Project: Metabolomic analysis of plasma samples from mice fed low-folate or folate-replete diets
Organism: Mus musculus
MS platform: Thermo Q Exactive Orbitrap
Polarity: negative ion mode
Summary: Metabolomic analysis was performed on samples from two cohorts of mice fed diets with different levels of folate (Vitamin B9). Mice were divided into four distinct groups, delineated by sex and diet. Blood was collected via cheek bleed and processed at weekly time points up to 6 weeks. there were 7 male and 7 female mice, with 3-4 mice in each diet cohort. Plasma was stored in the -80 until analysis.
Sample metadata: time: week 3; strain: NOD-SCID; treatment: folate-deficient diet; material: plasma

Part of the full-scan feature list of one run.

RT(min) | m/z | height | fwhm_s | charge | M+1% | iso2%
2.16 | 283.192 | 2.3e6 | 6 | 1 | 15 | -
2.16 | 237.125 | 1.4e6 | 9 | 1 | 12 | -
2.16 | 141.092 | 1.3e6 | 8 | - | - | -
2.16 | 293.176 | 8.7e5 | 35 | - | - | -
2.16 | 303.128 | 8.3e5 | 6 | 1 | 15 | -
2.16 | 365.234 | 8.0e5 | 6 | 1 | 24 | -
2.18 | 407.281 | 5.5e6 | 6 | 1 | 26 | 4
2.18 | 300.182 | 5.1e6 | 5 | 1 | 16 | -
2.18 | 281.176 | 2.2e6 | 6 | 1 | 18 | -
2.18 | 269.176 | 1.6e6 | 5 | 1 | 15 | -
2.18 | 267.161 | 1.6e6 | 5 | 1 | 18 | -
2.18 | 172.098 | 1.1e6 | 3 | - | - | -
2.18 | 293.107 | 9.6e5 | 5 | - | - | -
2.18 | 378.242 | 9.6e5 | 8 | 1 | 21 | -
2.18 | 223.171 | 8.8e5 | 6 | 1 | 16 | -
2.18 | 214.145 | 8.3e5 | 5 | - | - | -
2.18 | 377.271 | 7.1e5 | 7 | 1 | 26 | -
2.18 | 128.085 | 6.7e5 | 5 | - | - | -
2.18 | 263.150 | 6.5e5 | 5 | - | - | -
2.18 | 321.139 | 6.2e5 | 12 | - | - | -
2.18 | 271.192 | 5.5e5 | 5 | - | - | -
2.19 | 129.056 | 2.0e7 | 15 | 1 | 7 | -
2.19 | 115.077 | 1.5e7 | 6 | 1 | 6 | -
2.19 | 216.088 | 1.1e7 | 7 | 1 | 10 | 1
2.19 | 309.102 | 4.6e6 | 5 | 1 | 11 | 4
2.19 | 128.036 | 3.2e6 | 7 | 1 | 5 | -
2.19 | 257.176 | 2.2e6 | 5 | 1 | 14 | -
2.19 | 241.145 | 1.9e6 | 5 | 1 | 14 | -
2.19 | 298.167 | 9.9e5 | 6 | - | - | -
2.19 | 255.161 | 8.8e5 | 6 | - | - | -
2.19 | 236.093 | 5.6e5 | 8 | - | - | -
2.23 | 206.083 | 2.7e6 | 16 | 1 | 13 | -
2.37 | 172.992 | 6.2e6 | 4 | - | - | -
2.37 | 166.055 | 2.8e6 | 17 | - | - | -
2.41 | 172.098 | 7.6e5 | 34 | 1 | 9 | -
2.47 | 172.992 | 3.7e7 | 9 | 1 | 6 | 4
2.47 | 166.055 | 2.8e6 | 20 | - | - | -
2.57 | 91.022 | 2.0e6 | 12 | 1 | 3 | 3
2.63 | 192.067 | 2.7e6 | 28 | - | - | -
2.63 | 131.072 | 5.7e5 | 24 | 1 | 7 | -
